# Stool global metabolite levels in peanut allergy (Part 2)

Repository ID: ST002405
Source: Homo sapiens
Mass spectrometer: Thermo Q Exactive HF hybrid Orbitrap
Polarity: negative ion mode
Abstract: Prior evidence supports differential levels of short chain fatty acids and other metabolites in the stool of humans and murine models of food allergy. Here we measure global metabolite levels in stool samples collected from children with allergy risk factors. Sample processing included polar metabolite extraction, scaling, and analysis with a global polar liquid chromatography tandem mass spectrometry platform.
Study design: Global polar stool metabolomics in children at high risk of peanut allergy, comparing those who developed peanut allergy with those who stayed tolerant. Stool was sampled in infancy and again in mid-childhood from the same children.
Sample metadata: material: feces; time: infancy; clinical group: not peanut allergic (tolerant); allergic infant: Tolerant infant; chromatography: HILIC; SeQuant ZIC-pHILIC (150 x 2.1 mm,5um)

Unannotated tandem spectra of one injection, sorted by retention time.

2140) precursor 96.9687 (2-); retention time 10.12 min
54.1368[5%] 60.9921[63%] 63.2389[5%] 67.7759[5%] 70.2036[5%] 70.2568[5%] 76.4379[6%] 76.9687[26%] 78.9658[100%] 83.5716[6%] 86.3791[5%] 87.7970[6%] 104.9225[5%] 107.8941[6%]

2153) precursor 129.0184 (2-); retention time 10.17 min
54.1322[10%] 57.0333[38%] 58.9425[11%] 64.4236[10%] 67.0177[57%] 69.7384[11%] 76.0458[10%] 85.0285[100%] 91.1825[10%] 91.2194[10%] 99.6933[10%] 107.8935[13%] 129.0190[10%] 133.3792[13%]

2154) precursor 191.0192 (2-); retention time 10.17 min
55.0177[4%] 57.0335[27%] 67.0179[13%] 71.0128[26%] 72.9919[8%] 83.0125[2%] 85.0284[32%] 99.0078[30%] 111.0438[6%] 117.0184[9%] 129.0185[100%] 173.0453[11%]

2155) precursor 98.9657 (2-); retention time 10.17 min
60.9917[100%] 70.6995[18%] 77.9443[25%] 79.4043[19%] 82.7974[21%] 82.8030[18%] 82.8267[18%] 82.8325[20%] 82.8514[24%] 82.8666[18%] 86.3686[19%] 90.9016[25%] 96.2298[18%] 107.8807[19%]

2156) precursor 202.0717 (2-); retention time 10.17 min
72.0445[12%] 73.0284[52%] 102.0551[53%] 114.0188[2%] 114.0915[15%] 128.0345[100%] 132.9336[3%] 140.0703[7%] 142.0134[6%] 146.0445[7%] 155.0596[2%] 158.0815[50%] 184.0605[47%] 202.0715[100%]

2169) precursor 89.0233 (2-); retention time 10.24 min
58.9409[2%] 59.0127[2%] 64.4193[2%] 77.9483[2%] 79.3823[2%] 79.4890[2%] 79.4938[2%] 83.1468[2%] 83.1517[2%] 83.1685[2%] 87.0072[2%] 87.0862[2%] 89.0234[100%] 91.2515[2%]

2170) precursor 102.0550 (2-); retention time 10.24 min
54.1311[3%] 58.9388[2%] 58.9419[2%] 70.7027[4%] 77.9465[3%] 79.3241[3%] 82.9949[3%] 83.1577[2%] 86.9009[3%] 96.2350[4%] 102.0552[100%] 105.2590[3%] 111.2455[2%] 117.2417[3%]

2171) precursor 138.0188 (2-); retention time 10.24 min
66.0339[8%] 94.0289[100%] 138.0189[30%]

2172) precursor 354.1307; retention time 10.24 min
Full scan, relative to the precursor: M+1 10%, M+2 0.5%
82.0288[7%] 102.0550[16%] 127.0502[4%] 128.0345[100%] 146.0453[18%] 155.0967[2%] 179.0455[5%] 181.0979[3%] 199.1087[3%] 207.0777[5%] 225.0882[18%] 310.1408[5%] 336.1198[3%] 354.1315[95%]

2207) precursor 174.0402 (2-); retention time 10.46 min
73.0283[2%] 77.9535[1%] 85.0285[4%] 94.0287[3%] 98.0238[13%] 100.0394[5%] 102.0548[2%] 112.0394[3%] 113.0232[2%] 129.0183[1%] 130.0503[2%] 144.0293[8%] 155.2797[1%] 174.0404[100%]

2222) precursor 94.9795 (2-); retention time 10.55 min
76.9690[100%] 94.9797[43%]

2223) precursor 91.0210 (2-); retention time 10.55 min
59.9662[13%] 74.9898[100%] 75.9611[5%] 91.0211[17%] 93.0003[75%]

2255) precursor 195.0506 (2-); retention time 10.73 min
59.0128[7%] 71.0125[4%] 72.9919[2%] 75.0077[28%] 87.0075[4%] 89.0237[1%] 99.0077[4%] 105.0182[5%] 129.0185[22%] 147.0297[2%] 155.1035[1%] 159.0294[4%] 177.0400[15%] 195.0508[100%]

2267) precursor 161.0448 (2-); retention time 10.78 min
59.0125[9%] 71.0127[38%] 71.0492[25%] 73.0284[12%] 85.0285[21%] 87.0077[67%] 89.0230[3%] 95.0126[12%] 99.0443[20%] 101.0227[10%] 113.0234[28%] 115.0385[3%] 143.0337[6%] 161.0449[100%]

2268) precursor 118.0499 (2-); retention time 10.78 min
54.1297[3%] 63.0744[3%] 65.6156[4%] 72.0081[75%] 74.0237[100%] 76.0105[3%] 76.0659[3%] 77.9465[4%] 83.2849[4%] 86.9356[3%] 96.2321[4%] 118.0499[39%] 121.7977[4%] 133.2727[4%]

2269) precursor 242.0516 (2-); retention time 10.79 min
61.9873[100%]

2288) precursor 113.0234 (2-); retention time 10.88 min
57.0334[6%] 58.9367[4%] 68.9947[100%] 72.8282[4%] 72.8948[5%] 76.1028[5%] 79.4473[4%] 83.1793[5%] 84.0204[4%] 85.0285[40%] 91.2232[4%] 91.2898[4%] 107.8812[4%] 113.0231[11%]

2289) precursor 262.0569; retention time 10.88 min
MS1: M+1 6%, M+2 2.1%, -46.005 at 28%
70.0288[9%] 85.0285[30%] 96.0440[8%] 98.0240[4%] 128.0339[2%] 129.0185[20%] 138.0550[10%] 140.0343[5%] 142.0138[98%] 172.0247[61%] 174.0404[7%] 202.0350[3%] 244.0468[12%] 262.0575[100%]

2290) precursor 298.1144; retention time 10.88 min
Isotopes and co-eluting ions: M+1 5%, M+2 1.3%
72.0081[7%] 74.0237[10%] 118.0501[100%]

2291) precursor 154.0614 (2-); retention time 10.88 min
67.0292[4%] 72.0081[4%] 80.0368[4%] 81.0450[5%] 93.0449[30%] 96.2247[1%] 108.0559[4%] 109.0401[1%] 110.0240[1%] 110.0714[8%] 132.8676[1%] 136.0511[6%] 137.0348[23%] 154.0616[100%]

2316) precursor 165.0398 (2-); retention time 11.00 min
59.0128[3%] 75.0077[21%] 121.0287[100%] 129.0183[4%] 147.0294[4%] 149.0082[2%] 165.0393[36%]

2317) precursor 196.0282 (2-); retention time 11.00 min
75.0074[3%] 79.9563[78%] 80.9641[6%] 95.0241[11%] 106.9792[4%] 108.9954[14%] 110.0243[6%] 124.0066[83%] 130.0215[2%] 152.0363[18%] 196.0284[100%]

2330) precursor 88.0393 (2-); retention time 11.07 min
53.0450[1%] 58.9389[1%] 69.0373[1%] 76.0495[1%] 77.9463[1%] 81.3406[1%] 83.1408[1%] 83.4000[1%] 88.0394[100%] 100.2496[1%] 107.8831[1%]

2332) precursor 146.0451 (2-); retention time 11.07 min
85.0285[100%] 102.0553[12%] 107.8880[3%] 121.7966[2%] 146.0453[25%]

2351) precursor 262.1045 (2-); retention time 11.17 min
55.0292[5%] 83.0241[59%] 85.0285[7%] 88.0394[42%] 95.0478[5%] 96.0442[4%] 110.0712[5%] 142.0139[34%] 154.0616[94%] 172.0266[11%] 172.0724[100%] 184.0718[5%] 244.0933[6%] 262.1047[16%]

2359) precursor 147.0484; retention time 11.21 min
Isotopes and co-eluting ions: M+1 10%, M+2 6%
80.1148[2%] 83.9539[2%] 85.0285[34%] 86.0318[100%] 87.9115[2%] 103.0584[9%] 107.8978[3%] 133.1669[3%] 133.1783[2%] 147.0486[25%]

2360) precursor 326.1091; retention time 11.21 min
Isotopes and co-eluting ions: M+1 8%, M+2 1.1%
85.0285[23%] 133.1098[2%] 146.0452[100%]

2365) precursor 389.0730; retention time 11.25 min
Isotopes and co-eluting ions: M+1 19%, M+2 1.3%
57.0336[11%] 59.0125[5%] 71.0126[4%] 85.0285[100%] 111.0077[6%] 121.0284[4%] 129.0184[14%] 147.0293[26%] 173.0083[4%] 191.0195[72%] 197.0456[6%] 209.0301[19%] 371.0629[4%] 389.0736[54%]

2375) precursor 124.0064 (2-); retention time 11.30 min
79.9564[78%] 106.9799[2%] 124.0066[100%]

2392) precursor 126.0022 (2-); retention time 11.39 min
66.9648[2%] 81.9521[73%] 81.9602[11%] 108.9751[3%] 126.0022[100%]

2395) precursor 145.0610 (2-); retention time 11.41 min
58.0287[3%] 70.7019[3%] 74.0236[4%] 83.0491[8%] 84.0442[12%] 96.2315[3%] 101.0593[4%] 101.0709[10%] 109.0397[18%] 125.0346[4%] 127.0504[77%] 128.0345[32%] 145.0612[100%] 155.4116[4%]

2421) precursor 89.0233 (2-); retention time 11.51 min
52.2682[1%] 54.1290[2%] 59.0126[7%] 64.4194[1%] 70.6587[1%] 71.0124[5%] 73.4907[1%] 76.6428[1%] 76.7525[1%] 76.8700[1%] 76.9368[1%] 86.3672[2%] 89.0234[100%] 96.2308[2%]

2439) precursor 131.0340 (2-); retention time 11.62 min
76.7448[2%] 87.0442[100%] 113.0232[7%] 114.0184[5%] 131.0342[40%] 133.1726[2%]

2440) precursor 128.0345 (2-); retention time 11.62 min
58.9387[1%] 76.7279[1%] 82.0289[2%] 83.3794[1%] 83.7301[1%] 83.8476[1%] 83.9071[1%] 86.3685[1%] 96.1176[1%] 96.2329[1%] 107.8827[2%] 128.0345[100%] 133.0837[2%] 133.0939[1%]

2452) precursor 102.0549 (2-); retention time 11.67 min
58.9410[2%] 70.7032[2%] 76.2140[2%] 77.9482[2%] 77.9533[2%] 79.5461[2%] 83.2323[2%] 83.2579[2%] 83.3120[2%] 83.3181[2%] 87.3521[2%] 96.2330[2%] 102.0551[100%] 107.8913[2%]

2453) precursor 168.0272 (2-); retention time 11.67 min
72.0079[1%] 72.9349[1%] 79.9560[2%] 83.2250[1%] 96.2390[1%] 98.0232[2%] 100.0395[27%] 118.8689[1%] 124.0066[5%] 133.3844[1%] 140.0321[6%] 142.0469[1%] 168.0274[100%] 184.0218[2%]

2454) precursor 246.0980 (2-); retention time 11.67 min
84.0445[4%] 98.0600[2%] 102.0550[4%] 116.0708[2%] 158.0637[4%] 166.0866[5%] 168.0660[5%] 184.0976[10%] 212.0564[3%] 228.0879[100%] 246.0984[13%]

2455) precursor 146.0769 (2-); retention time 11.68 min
102.0551[100%] 128.0345[62%]

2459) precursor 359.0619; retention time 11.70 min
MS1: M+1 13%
57.0334[10%] 59.0128[7%] 84.0204[2%] 85.0285[100%] 111.0072[4%] 129.0186[14%] 147.0292[33%] 167.0350[5%] 173.0085[4%] 191.0195[52%] 209.0302[19%] 341.0529[4%] 359.0629[61%]

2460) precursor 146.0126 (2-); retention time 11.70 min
102.0551[100%] 128.0345[65%]

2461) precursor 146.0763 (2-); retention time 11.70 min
102.0551[100%] 128.0345[62%]

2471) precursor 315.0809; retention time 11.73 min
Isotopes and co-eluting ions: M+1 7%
100.0392[4%] 102.0550[17%] 128.0345[12%] 146.0452[100%] 168.0275[27%] 297.0590[4%] 315.0811[36%]

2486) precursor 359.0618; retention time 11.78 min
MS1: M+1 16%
57.0335[11%] 59.0125[6%] 83.8737[2%] 85.0285[100%] 111.0081[4%] 129.0184[16%] 147.0291[27%] 167.0347[7%] 173.0092[2%] 191.0194[51%] 209.0304[18%] 341.0530[3%] 359.0630[57%]

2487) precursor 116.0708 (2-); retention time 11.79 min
58.9447[3%] 70.3163[3%] 71.3715[3%] 73.4406[2%] 73.4448[2%] 77.9530[3%] 83.7003[2%] 83.7477[2%] 87.6043[2%] 96.3520[3%] 107.8907[3%] 116.0707[100%] 121.8036[3%] 133.1450[4%]

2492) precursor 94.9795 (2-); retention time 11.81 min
76.9690[100%] 94.9796[43%]

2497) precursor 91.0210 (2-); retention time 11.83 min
59.9662[12%] 74.9897[100%] 75.9607[4%] 91.0210[19%] 93.0004[71%]

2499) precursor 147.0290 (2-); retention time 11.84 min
57.0336[6%] 75.0077[12%] 85.0285[22%] 87.0078[33%] 89.0233[9%] 102.0552[27%] 103.0585[100%] 129.0381[79%] 147.0289[42%]

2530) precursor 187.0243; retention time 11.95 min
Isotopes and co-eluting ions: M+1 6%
99.0442[28%] 115.0392[6%] 125.0236[100%] 143.0343[14%] 143.0537[5%] 145.0973[3%] 187.0249[30%]

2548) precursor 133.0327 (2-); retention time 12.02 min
71.0125[5%] 72.0159[17%] 72.5354[4%] 75.6617[5%] 75.7234[6%] 77.9486[5%] 82.6874[5%] 88.0394[36%] 89.0428[100%] 90.7528[4%] 90.8411[6%] 95.2322[4%] 116.0063[37%] 133.0331[78%]

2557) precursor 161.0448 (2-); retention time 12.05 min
57.0332[5%] 59.0127[8%] 71.0125[4%] 71.0492[23%] 73.0282[4%] 81.0331[4%] 97.0283[8%] 99.0442[39%] 101.0234[26%] 115.0391[7%] 117.0549[49%] 131.0334[4%] 143.0343[38%] 161.0451[100%]

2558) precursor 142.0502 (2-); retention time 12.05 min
58.0286[5%] 76.8051[4%] 80.3540[4%] 83.9489[4%] 84.0465[4%] 86.3678[4%] 92.2506[4%] 98.0599[11%] 100.0394[100%] 107.8854[4%] 121.7923[4%] 133.1722[4%] 142.0503[24%] 155.3240[5%]

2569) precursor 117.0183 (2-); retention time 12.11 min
73.0285[100%] 99.0072[5%] 117.0184[20%]

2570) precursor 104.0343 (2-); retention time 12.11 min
60.0080[2%] 70.1362[2%] 72.0081[69%] 73.1432[2%] 74.0237[100%] 76.3783[2%] 76.4471[2%] 77.9476[3%] 83.4802[2%] 87.3384[2%] 91.5991[2%] 91.6205[2%] 96.2308[2%] 104.0343[50%]

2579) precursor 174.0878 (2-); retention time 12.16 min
74.0238[2%] 86.0601[2%] 88.0394[4%] 112.0395[4%] 128.0345[11%] 130.0502[8%] 131.0818[100%] 156.0297[6%] 174.0878[2%]

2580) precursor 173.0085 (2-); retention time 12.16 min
85.0285[21%] 99.0072[3%] 101.0235[5%] 111.0079[100%] 129.0186[11%] 154.9472[6%] 154.9978[15%] 173.0088[17%]

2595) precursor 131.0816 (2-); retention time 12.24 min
56.4629[1%] 73.1655[1%] 79.2939[1%] 82.9774[1%] 83.5867[1%] 87.0442[6%] 87.1956[1%] 87.2350[1%] 87.2409[1%] 107.8855[1%] 121.7991[1%] 122.1588[1%] 131.0818[100%] 133.4009[1%]

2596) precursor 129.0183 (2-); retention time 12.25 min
75.9186[2%] 79.3269[2%] 79.3663[2%] 82.9700[2%] 85.0285[100%] 91.0663[2%] 101.0235[43%] 129.0186[58%]

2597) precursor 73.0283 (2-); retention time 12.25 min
50.7877[1%] 70.1903[1%] 70.1947[1%] 73.0285[100%] 75.6445[1%] 76.3198[1%] 76.3368[1%] 77.9482[1%]

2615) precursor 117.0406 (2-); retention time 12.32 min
73.0285[100%] 99.0078[10%]

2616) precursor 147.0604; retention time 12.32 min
57.0335[12%] 85.0284[21%] 101.0234[15%] 103.0390[19%] 129.0185[100%]

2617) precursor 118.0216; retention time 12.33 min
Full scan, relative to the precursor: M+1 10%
73.0284[31%] 74.0318[100%] 100.0112[16%] 118.0218[42%]

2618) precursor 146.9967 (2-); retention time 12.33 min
57.0335[13%] 85.0285[22%] 101.0234[16%] 103.0391[18%] 129.0185[100%]

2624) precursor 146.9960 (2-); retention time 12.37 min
57.0335[11%] 85.0285[21%] 101.0235[16%] 103.0391[19%] 129.0185[100%]

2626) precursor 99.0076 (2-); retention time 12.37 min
55.0177[25%] 70.2610[7%] 70.2713[8%] 70.2838[7%] 71.0125[12%] 79.8559[7%] 83.5598[8%] 83.6255[7%] 83.6317[7%] 91.7748[9%] 91.7807[9%] 96.2284[12%] 96.3096[8%] 99.0077[100%]

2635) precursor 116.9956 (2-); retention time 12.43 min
73.0285[100%] 99.0078[10%]

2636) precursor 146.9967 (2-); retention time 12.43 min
57.0335[12%] 85.0285[21%] 101.0234[16%] 103.0391[18%] 129.0185[100%]

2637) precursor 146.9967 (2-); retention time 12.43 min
57.0335[13%] 85.0285[22%] 101.0234[16%] 103.0391[19%] 129.0185[100%]

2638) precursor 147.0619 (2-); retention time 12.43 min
57.0335[14%] 85.0285[22%] 101.0235[16%] 103.0391[19%] 129.0186[100%]

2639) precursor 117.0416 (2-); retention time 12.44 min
73.0285[100%] 99.0078[11%]

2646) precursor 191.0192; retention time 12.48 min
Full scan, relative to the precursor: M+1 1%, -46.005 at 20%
59.0128[100%] 87.0078[26%] 103.0027[33%] 112.9872[49%] 130.9977[2%] 191.0193[11%]

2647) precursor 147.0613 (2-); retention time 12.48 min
57.0334[12%] 85.0285[21%] 101.0234[15%] 103.0391[19%] 129.0185[100%]

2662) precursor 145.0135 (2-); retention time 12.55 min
54.1303[4%] 57.0334[5%] 73.0281[4%] 73.6862[5%] 76.5727[4%] 76.8205[4%] 77.1389[4%] 77.9473[4%] 86.3692[5%] 101.0235[100%] 107.8896[5%] 133.2753[5%] 145.0131[17%] 155.4412[5%]

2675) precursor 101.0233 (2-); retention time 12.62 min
56.9947[100%] 57.0331[10%] 60.9921[77%] 73.0283[10%] 76.1157[9%] 83.1756[10%] 83.4102[10%] 86.3680[11%] 87.0605[11%] 91.2797[10%] 96.2318[12%] 101.0236[79%] 105.8533[9%] 107.8872[12%]

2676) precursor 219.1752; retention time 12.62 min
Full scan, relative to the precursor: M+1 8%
58.9391[1%] 80.1148[1%] 92.0421[1%] 107.8832[1%] 133.0653[1%] 133.1265[1%] 169.0645[1%] 219.1754[100%]

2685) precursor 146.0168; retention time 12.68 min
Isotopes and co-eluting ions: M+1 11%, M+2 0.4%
58.9414[16%] 73.0496[10%] 77.9481[11%] 102.0264[54%] 102.0550[100%] 128.0336[58%] 132.9737[15%]

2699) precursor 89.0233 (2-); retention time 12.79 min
59.0127[1%] 70.3145[1%] 70.3285[1%] 70.3850[2%] 71.0126[2%] 71.3207[1%] 73.3643[2%] 76.6416[2%] 83.7060[2%] 83.7459[1%] 83.7707[1%] 83.7817[1%] 87.0077[2%] 89.0234[100%]

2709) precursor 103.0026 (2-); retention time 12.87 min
59.0128[100%] 103.0027[10%]

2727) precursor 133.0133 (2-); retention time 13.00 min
71.0128[44%] 72.9920[13%] 89.0232[6%] 115.0028[100%] 133.0134[46%]

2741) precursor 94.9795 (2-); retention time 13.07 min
76.9690[100%] 94.9796[40%]

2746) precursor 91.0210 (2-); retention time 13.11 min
59.0124[2%] 59.9662[12%] 74.9897[100%] 75.9611[5%] 91.0211[19%] 93.0004[78%]

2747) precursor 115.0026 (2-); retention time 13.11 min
54.1299[5%] 71.0128[100%] 75.8868[4%] 77.9496[6%] 82.6890[4%] 115.0027[17%] 121.7929[6%] 133.1213[6%]

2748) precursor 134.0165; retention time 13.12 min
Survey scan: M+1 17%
71.0126[11%] 72.0162[32%] 73.9953[4%] 77.9435[2%] 77.9486[2%] 90.0267[3%] 116.0060[100%] 134.0167[43%]

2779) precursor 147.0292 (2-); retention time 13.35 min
57.0335[11%] 76.7014[9%] 76.7058[10%] 76.7295[11%] 76.7347[10%] 80.1175[9%] 80.1502[11%] 83.8700[9%] 85.0281[27%] 87.0076[10%] 96.2316[9%] 129.0186[100%] 147.0287[44%] 155.3450[13%]

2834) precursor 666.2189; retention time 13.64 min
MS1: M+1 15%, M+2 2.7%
59.0128[55%] 71.0128[30%] 89.0234[47%] 101.0234[25%] 119.0341[22%] 143.0342[22%] 161.0452[21%] 179.0557[100%] 180.0591[35%] 323.0990[27%] 324.1021[28%] 359.1208[20%] 360.1236[19%] 504.1665[18%]

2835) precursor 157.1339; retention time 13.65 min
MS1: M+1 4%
56.9285[1%] 58.9354[1%] 65.0173[1%] 72.0445[30%] 77.9411[1%] 120.9517[1%] 133.1628[1%] 133.1730[1%] 140.1073[8%] 155.1168[1%] 157.1344[100%]

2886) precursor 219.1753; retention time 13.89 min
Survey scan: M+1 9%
65.0044[1%] 83.9565[1%] 92.0241[1%] 133.1510[1%] 213.9669[1%] 219.1756[100%]

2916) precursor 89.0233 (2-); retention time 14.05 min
70.3452[2%] 70.3558[2%] 71.0126[4%] 73.4088[2%] 76.5822[2%] 76.6044[1%] 76.6346[2%] 76.6392[2%] 80.0829[2%] 86.3662[2%] 87.0075[2%] 89.0234[100%] 91.8617[2%] 96.2279[2%]

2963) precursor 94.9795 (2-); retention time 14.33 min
76.9690[100%] 94.9796[41%]

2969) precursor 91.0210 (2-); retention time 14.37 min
59.9662[11%] 74.9897[100%] 75.9612[5%] 91.0211[18%] 93.0004[67%]

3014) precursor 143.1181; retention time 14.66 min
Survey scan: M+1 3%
58.0287[14%] 72.0444[27%] 77.9519[3%] 80.0264[2%] 83.8856[2%] 97.0763[2%] 107.8937[2%] 122.0085[2%] 126.0915[12%] 133.1618[2%] 143.1182[100%]

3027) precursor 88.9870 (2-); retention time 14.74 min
60.9921[100%] 70.1022[7%] 70.1543[7%] 71.0124[7%] 73.1701[7%] 76.3206[8%] 76.4064[6%] 77.8164[6%] 87.0072[8%] 88.9871[53%] 91.5640[5%] 96.2302[6%] 106.4979[6%] 107.8835[8%]
